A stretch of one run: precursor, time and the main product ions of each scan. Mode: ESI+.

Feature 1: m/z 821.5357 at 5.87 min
strong (>30%): 537.3906 538.3935
medium (5-30%): 539.4003
weak (<5%): 414.7870 495.9800 520.2916 540.3738 540.4062 553.3902

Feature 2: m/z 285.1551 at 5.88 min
strong (>30%): 95.0499 173.0350
medium (5-30%): 48.9676 97.0372 115.9524 119.0856 132.0927 147.1144 185.1167 198.1245

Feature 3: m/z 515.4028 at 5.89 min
strong (>30%): 115.0210 143.0154
medium (5-30%): 105.0262 113.1173 133.0311 144.0213 161.0243 315.1357 386.7596 513.2783

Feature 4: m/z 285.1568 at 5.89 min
strong (>30%): 147.1184 173.0358 174.0344 185.1163 198.1297
medium (5-30%): 120.0800 125.0198 141.0109 212.1791 225.1485

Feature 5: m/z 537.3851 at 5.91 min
strong (>30%): 537.3903
medium (5-30%): 107.9717 160.9765 250.2097 260.1066 270.7487 399.0092 399.0927 403.1748
weak (<5%): 216.9987

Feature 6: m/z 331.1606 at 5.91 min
strong (>30%): 219.0446
medium (5-30%): 93.0307 116.1026 123.9849 149.0926 171.9585 230.1818 240.2662 245.7434 270.0057

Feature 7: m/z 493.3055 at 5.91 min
strong (>30%): 493.3104
medium (5-30%): 204.0479 207.1272 236.9314 267.8124 273.0132 280.1512 289.1253 372.8428 378.8856

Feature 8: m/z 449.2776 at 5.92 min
strong (>30%): 157.9679 158.9651 159.0630 167.0995 337.1637 359.2562 365.1236 409.3167 411.2276 447.2734

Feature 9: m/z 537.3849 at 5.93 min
strong (>30%): 537.3917
medium (5-30%): 102.0853 107.9675 162.9802 230.1606 272.9177 281.1967 305.6993 382.0534 385.1760

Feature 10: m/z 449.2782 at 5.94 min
strong (>30%): 154.0227 214.1552 282.8378 306.0022 323.2289 341.2325 352.3032 411.1669 447.2790 449.2833

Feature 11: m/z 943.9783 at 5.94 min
strong (>30%): 255.1230 365.8503 394.3433 428.0742 537.3963 538.1854 538.3931 556.4003 607.0881 809.6082

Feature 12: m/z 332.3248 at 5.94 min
strong (>30%): 122.0686 212.0023 226.0154 240.2659 272.1882 276.1529 286.2163 315.2061
medium (5-30%): 194.9150 244.1670

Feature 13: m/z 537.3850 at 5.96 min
strong (>30%): 537.3898
medium (5-30%): 87.8727 100.0403 105.0037 110.9734 216.9760 217.9818 234.9953 249.0648 325.2142

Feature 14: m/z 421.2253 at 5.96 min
strong (>30%): 146.9807 221.0544 321.1410
medium (5-30%): 160.8804 180.0779 180.9577 202.0963 270.8893 322.1435 368.3021

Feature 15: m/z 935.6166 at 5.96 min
strong (>30%): 421.2316
medium (5-30%): 146.9823 221.0515 321.1417 422.2329 423.2415
weak (<5%): 203.0418 322.1442 419.1851 537.3997

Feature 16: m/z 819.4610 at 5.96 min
strong (>30%): 421.2307
medium (5-30%): 120.9627 146.9804 203.0437 221.0541 321.1421 422.2324 423.2298
weak (<5%): 154.1709 212.9915

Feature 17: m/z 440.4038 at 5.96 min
strong (>30%): 283.2619 340.3176 341.3206
medium (5-30%): 102.0900 284.2640 285.2665 300.2883 300.3197 342.3141 440.4087

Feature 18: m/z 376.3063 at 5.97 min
strong (>30%): 102.0902 123.1159 162.9460 172.9490 183.9257 223.1994 243.1416 267.0928 288.0329 311.2932

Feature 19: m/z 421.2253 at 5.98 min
strong (>30%): 146.9811 203.0443 221.0533 321.1446
medium (5-30%): 120.9650 132.0758 170.1129 222.0576 246.1085 322.1438

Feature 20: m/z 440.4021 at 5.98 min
strong (>30%): 283.2625 340.3209
medium (5-30%): 102.0914 103.0940 109.0991 284.2659 300.2878 341.3256 342.3327 440.4059

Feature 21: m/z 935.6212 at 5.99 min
strong (>30%): 421.2332
medium (5-30%): 146.9828 203.0380 283.1392 306.7024 321.1440 419.1801 422.2321 423.2444 537.3821

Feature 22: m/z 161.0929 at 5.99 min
strong (>30%): 115.0563 128.0597 131.0467 146.0730
medium (5-30%): 103.0567 105.0800 117.0714 121.0630 129.0691 133.1036

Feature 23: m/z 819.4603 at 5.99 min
strong (>30%): 193.8189 203.0483 227.9496 235.1547 321.1379 421.2252 537.3983 584.9697 672.4637 796.9832

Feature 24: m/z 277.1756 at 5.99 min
strong (>30%): 159.0813 179.1057 221.1162 235.1671
medium (5-30%): 91.0543 95.0688 131.0858 168.0944 201.1257 219.1399

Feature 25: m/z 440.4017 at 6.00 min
strong (>30%): 102.0924 283.2639 340.3204
medium (5-30%): 128.1039 155.9034 284.2660 300.2976 341.3191 342.3164 440.4047

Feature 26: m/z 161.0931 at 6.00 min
strong (>30%): 105.0702 115.0503 117.0659 129.0679 131.0489 145.0643 146.0715
medium (5-30%): 102.0130 103.0649 133.0659

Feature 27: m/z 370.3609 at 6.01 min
strong (>30%): 100.1130 142.1576
medium (5-30%): 67.0053 101.1139 109.0956 131.0827 202.1802 283.2733 343.1657 370.3586

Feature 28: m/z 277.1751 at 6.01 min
strong (>30%): 116.9922 129.0670 144.0935 159.1183 163.0438 174.0162 179.1082 183.1143 221.1122 235.1681

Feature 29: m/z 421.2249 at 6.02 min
strong (>30%): 145.0499 146.9849 156.9739 241.7845 313.1393 315.1678 321.1356 343.9516 365.6754 419.1822

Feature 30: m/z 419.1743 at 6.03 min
strong (>30%): 69.0127 167.1432 218.8557 229.1021 267.1744 287.0714 305.1742 311.0962 343.1730 381.1360

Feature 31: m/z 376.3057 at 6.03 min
strong (>30%): 102.0911 311.2928 312.2985 368.3482
medium (5-30%): 46.9661 175.9144 187.0187 206.0801 246.9180 310.3349

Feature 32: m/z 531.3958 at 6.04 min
strong (>30%): 104.9973 143.0128 187.1004 188.1528
medium (5-30%): 105.0161 116.1111 135.1125 222.1452 341.2400 354.2899

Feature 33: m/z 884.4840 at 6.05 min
strong (>30%): 537.3924 538.3942
medium (5-30%): 283.1794 348.2243 366.1413 368.1572 390.8964 538.3423 539.3911 607.3529

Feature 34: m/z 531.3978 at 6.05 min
strong (>30%): 91.0030 104.9973 107.0018 143.0183 203.0029 226.9200 234.9885 239.1270 313.9885 466.2442

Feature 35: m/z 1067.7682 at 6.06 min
strong (>30%): 313.1754 537.3797 553.3818 554.3887 555.3846
medium (5-30%): 247.7474 314.1827 538.3960 555.3584 802.9336

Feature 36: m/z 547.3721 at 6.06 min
strong (>30%): 547.3774
medium (5-30%): 170.0947 181.1319 246.9211 291.7779 380.2853 390.0940 465.9864 513.9866 529.3701

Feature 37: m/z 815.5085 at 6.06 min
strong (>30%): 537.3960 815.5074
medium (5-30%): 266.9629 272.9374 306.1554 313.1990 329.1566 451.8479 538.3920 539.4113

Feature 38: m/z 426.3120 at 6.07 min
strong (>30%): 48.0002 145.0482 202.1031 204.1104 242.1590 252.9119 311.2948 312.2901 371.1535 408.2461

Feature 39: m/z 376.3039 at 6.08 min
strong (>30%): 102.0926 103.0893 123.1166 253.1589 258.0338 295.1569 311.2898 329.0916 368.3525 369.3557

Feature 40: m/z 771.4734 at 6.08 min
strong (>30%): 771.4810
medium (5-30%): 126.0591 160.9588 170.0973 269.1429 324.0811 363.9265 432.0615 537.3880 563.6918

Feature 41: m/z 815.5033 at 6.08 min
strong (>30%): 537.3927 815.5132
medium (5-30%): 214.1202 215.0999 455.8932 538.3828 539.3932 575.3814 640.4154 804.9257

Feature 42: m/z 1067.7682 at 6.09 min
strong (>30%): 313.1823 553.3820 554.3889
medium (5-30%): 336.1228 447.0333 522.3002 537.3981 538.4031 555.3839 747.3448

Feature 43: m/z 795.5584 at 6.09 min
strong (>30%): 537.3920 538.3972
medium (5-30%): 128.1076 239.1362 277.1030 355.6998 389.8896 403.1706 555.3538 727.4679

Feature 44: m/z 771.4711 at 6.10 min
strong (>30%): 188.0625 197.0746 238.2077 244.1268 287.1456 332.1718 489.0235 537.3904 538.3911 560.1393

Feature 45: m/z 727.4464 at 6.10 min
strong (>30%): 155.0645 172.0760 184.1068 199.0879 227.1331 358.9432 410.1548 641.3387 642.3350 717.1105

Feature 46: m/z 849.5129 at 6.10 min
strong (>30%): 537.3945 538.3992
medium (5-30%): 335.1230 539.3966
weak (<5%): 165.0552 336.1255 336.9080 368.3506 392.7523 399.0809

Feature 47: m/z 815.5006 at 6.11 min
strong (>30%): 537.3942 538.3956 815.5093
medium (5-30%): 135.0062 242.0352 406.1939 538.4426 539.3922 551.3183 619.5790

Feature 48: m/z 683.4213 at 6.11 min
strong (>30%): 167.0815 186.0836 274.1391 301.1365 394.1775 408.1900 464.4669 553.5123 597.3173 611.3365

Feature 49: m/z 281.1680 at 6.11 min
strong (>30%): 121.0291 149.0230 150.0305
medium (5-30%): 122.0269 156.8043 184.1095 218.9824 225.1128 246.1087 249.1342

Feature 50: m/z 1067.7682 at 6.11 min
strong (>30%): 313.1815 537.3914 553.3862 554.3944
medium (5-30%): 297.8028 314.1846 315.1838 365.0743 538.3964 555.3801

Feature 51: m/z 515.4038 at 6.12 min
strong (>30%): 143.0158
medium (5-30%): 89.0051 115.0213 133.0293 144.0168 283.1661 342.4102 368.3483 469.3440 512.3412

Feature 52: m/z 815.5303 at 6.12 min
strong (>30%): 537.3934 538.3989
medium (5-30%): 539.3970
weak (<5%): 301.1407 302.1444 540.3913

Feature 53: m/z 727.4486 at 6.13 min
strong (>30%): 727.4571
medium (5-30%): 641.3451 642.3514
weak (<5%): 156.0710 183.1008 290.1281 361.1704 397.1230 455.1075 608.3641

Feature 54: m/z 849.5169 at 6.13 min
strong (>30%): 537.3913 538.3941 539.4032
medium (5-30%): 142.9813 193.1213 335.1276 336.1326 534.5210 537.4533 808.0016

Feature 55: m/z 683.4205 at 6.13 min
strong (>30%): 243.1189 597.3215 598.3293
medium (5-30%): 113.0602 154.0944 171.0658 220.9070 246.1087 315.1713 599.2790

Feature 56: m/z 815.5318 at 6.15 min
strong (>30%): 537.3927 538.3947
medium (5-30%): 301.1408 539.3960
weak (<5%): 540.4019

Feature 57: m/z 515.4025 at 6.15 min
strong (>30%): 143.0144
medium (5-30%): 97.0981 115.0196 129.0059 144.0160 151.0166 161.0240 166.8886 287.8779 301.1409

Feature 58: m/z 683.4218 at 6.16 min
strong (>30%): 683.4318
medium (5-30%): 331.1780 597.3185
weak (<5%): 52.9959 155.0688 283.2565 435.2169 513.9643 598.3356 680.4499

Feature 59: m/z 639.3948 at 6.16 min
strong (>30%): 160.9839 199.0926 215.0871 274.1074 361.2033 391.1917 553.2897
medium (5-30%): 228.1420 287.1370 419.2188

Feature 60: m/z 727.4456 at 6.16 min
strong (>30%): 186.9207 232.1004 280.9665 300.2878 387.0770 389.9998 416.8409 435.8847 438.9318 604.2913

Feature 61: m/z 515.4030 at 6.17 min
strong (>30%): 143.0155
medium (5-30%): 89.0020 116.0211 126.1508 133.0310 135.0709 142.8338 144.0199 161.0313 405.8048

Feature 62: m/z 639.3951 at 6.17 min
strong (>30%): 169.0865 199.0963 199.9518 234.9839 253.0735 271.1520 347.1714 364.2609 419.2149 553.2942

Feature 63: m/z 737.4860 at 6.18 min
strong (>30%): 135.0085 218.9853 220.1769 359.0752 440.4259 465.3939 561.0300 570.9312 632.1518 730.9977

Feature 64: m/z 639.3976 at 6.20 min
strong (>30%): 639.4012
medium (5-30%): 111.0426 269.8948 273.1614 347.1670 375.1996 385.1647 403.1843 553.2994 554.2833

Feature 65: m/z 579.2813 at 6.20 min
strong (>30%): 128.9223 191.1378 240.9558 241.9579 245.0820 275.1387 277.2425 301.1375 302.1416 308.9377

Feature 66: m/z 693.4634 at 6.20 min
strong (>30%): 693.4727
medium (5-30%): 225.1607 244.0523 250.7455 298.0572 327.0407 400.4421 565.0826 617.6437 672.2529

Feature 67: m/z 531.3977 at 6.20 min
strong (>30%): 104.9991 385.1697
medium (5-30%): 108.9170 115.0200 117.0654 126.9480 247.2072 403.1806 444.2145 450.7490

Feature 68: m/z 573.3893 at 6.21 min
strong (>30%): 121.0637 149.0201 201.0031 222.1928 247.1904 274.7856 292.2272 295.8483 325.0820 368.3371

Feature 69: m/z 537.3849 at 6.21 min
strong (>30%): 126.9512 145.0163 198.0117 216.9811 234.9963 275.8587 328.8716 369.1999 385.1689 533.4860

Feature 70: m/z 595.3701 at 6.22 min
strong (>30%): 127.0411 200.1083 228.1931 262.1039 301.1395 302.0390 320.1788 331.1696 333.1882 399.3592

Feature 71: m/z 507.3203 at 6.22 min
strong (>30%): 507.3273
medium (5-30%): 171.0612 421.2155 435.2183 435.2449
weak (<5%): 83.9399 200.1432 219.8285 423.2389 463.2622

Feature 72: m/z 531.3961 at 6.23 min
strong (>30%): 89.0015 104.9997 121.0636 133.0934 143.0171 161.0216 177.1334 247.2065 403.1748 529.3199

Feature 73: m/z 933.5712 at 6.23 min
strong (>30%): 419.1848 537.3937 538.3986
medium (5-30%): 410.4933 411.0783 419.2704 420.1933 475.7951 486.4694 539.3890

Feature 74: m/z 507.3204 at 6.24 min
strong (>30%): 507.3279
medium (5-30%): 155.0649 243.1174
weak (<5%): 91.8766 132.9694 200.0587 292.8737 314.1331 338.0486 505.3431

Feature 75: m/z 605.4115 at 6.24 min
strong (>30%): 315.1887 537.4009 539.3661 540.8298
medium (5-30%): 121.0898 219.0088 316.1896 437.2355 499.3325 573.5734

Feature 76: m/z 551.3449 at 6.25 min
strong (>30%): 111.0354 157.0785 171.0607 249.1592 263.1974 313.1740 314.1614 331.1929 496.0821 517.4943

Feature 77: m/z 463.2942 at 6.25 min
strong (>30%): 463.3006
medium (5-30%): 125.0577 127.0404 156.0764 161.0573 199.0952 199.1392 337.1599 356.8382 377.1984

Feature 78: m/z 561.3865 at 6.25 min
strong (>30%): 185.0802 274.0863 309.1220 397.3807 445.0913 445.7214 467.6679 488.7372 504.0000 559.3683

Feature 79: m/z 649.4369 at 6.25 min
strong (>30%): 132.9855 209.1142 215.0562 219.1738 291.1255 315.1876 339.7635 537.3846 538.3919 539.3904

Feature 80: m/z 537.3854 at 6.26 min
strong (>30%): 537.3900
medium (5-30%): 216.9870 234.9964 385.1709
weak (<5%): 126.9479 140.1467 198.9736 331.2148 401.2031 522.5964

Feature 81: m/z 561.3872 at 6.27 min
strong (>30%): 561.3951
weak (<5%): 342.7566 393.2105 394.8496 430.4168 446.8695 451.5013 481.6919 557.9793 558.5530

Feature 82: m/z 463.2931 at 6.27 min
strong (>30%): 111.0355 125.0578 127.0344 165.8002 199.0940 265.0993 283.1393 321.2177 337.1656 419.2339

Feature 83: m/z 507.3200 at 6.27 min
strong (>30%): 507.3272
medium (5-30%): 112.0551 127.0331 171.0646 176.0200 179.0060 225.2323 267.1452 339.2116 482.1201

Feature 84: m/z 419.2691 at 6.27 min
strong (>30%): 202.1079 202.1277 203.1761 228.1421 268.8983 293.1432 308.1439 321.2069 333.1690 394.8931

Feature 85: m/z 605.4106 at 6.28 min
strong (>30%): 94.1070 107.0492 147.0898 200.1433 205.0585 216.9783 235.0694 270.9486 307.1524 439.2072

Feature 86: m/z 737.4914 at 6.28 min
strong (>30%): 537.3935 737.4999
medium (5-30%): 216.9801 331.1134 425.2706 442.2491 454.0764 487.1239 539.3915 719.9382

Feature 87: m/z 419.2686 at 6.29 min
strong (>30%): 126.9568 139.8358 142.0625 149.0272 212.0226 293.1351 304.1666 339.1547 355.1445 383.1201

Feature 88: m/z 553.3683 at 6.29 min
strong (>30%): 551.3507
medium (5-30%): 95.0050 109.0186 164.9580 214.1086 245.2288 313.1781 319.9772 339.0044 479.2789

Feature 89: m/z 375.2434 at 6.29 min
strong (>30%): 123.1154 163.9523 184.1688 218.9145 219.0382 237.0294 286.9566 302.1997 332.1570 368.3550

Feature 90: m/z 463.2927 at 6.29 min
strong (>30%): 137.1305 143.0027 156.9688 195.0122 218.0819 221.1317 261.0544 301.8487 337.1672 407.4703

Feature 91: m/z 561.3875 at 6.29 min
strong (>30%): 168.1767 184.8961 195.9668 206.0772 285.2026 357.1240 368.9711 425.6850 559.1314 561.3942

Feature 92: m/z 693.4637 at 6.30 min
strong (>30%): 288.9271 313.1849 317.0750 330.0998 482.3690 521.8273 537.4238 538.3885 553.4043 616.3625

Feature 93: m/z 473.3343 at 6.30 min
strong (>30%): 104.0027 111.1193 126.0546 215.9707 217.9761 247.1995 278.8452 387.6644 419.1725 435.3445

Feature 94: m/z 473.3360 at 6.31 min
strong (>30%): 473.3419
medium (5-30%): 153.0684 179.0380 196.0868 197.2116 260.2321 305.1593 341.1998 405.2239 457.8081

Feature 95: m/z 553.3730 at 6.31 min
strong (>30%): 313.1800 355.3348 551.3597
medium (5-30%): 112.0488 215.0882 268.8462 297.2865 354.3260 381.3423 385.1783

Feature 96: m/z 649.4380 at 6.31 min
strong (>30%): 649.4468
medium (5-30%): 176.9906 194.1018 224.9129 261.1801 314.8324 315.1962 537.3912 538.3961 539.3954

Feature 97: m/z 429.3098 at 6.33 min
strong (>30%): 77.8964 123.1155 128.1145 211.1542 216.9871 229.9314 235.7901 244.1517 310.1702 311.3105

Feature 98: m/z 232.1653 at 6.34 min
strong (>30%): 216.1366 217.1449 232.1688
medium (5-30%): 106.0692 157.0961 159.1055 160.0756 160.1090 162.0960 201.1121

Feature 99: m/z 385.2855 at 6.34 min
strong (>30%): 385.2903
medium (5-30%): 115.0413 123.1165 202.0853 218.9323 230.1276 300.0879 309.1755 325.3152 368.3426

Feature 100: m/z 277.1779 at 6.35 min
strong (>30%): 121.0272 123.1199 126.9545 148.0715 149.0245 167.9136 216.0820
medium (5-30%): 178.0300 183.9016 235.9919

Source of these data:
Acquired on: maXis
This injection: dose: 10 µM; extract: methanol; run type: standard
Title: NIH Pharmacologically Active Library
MassIVE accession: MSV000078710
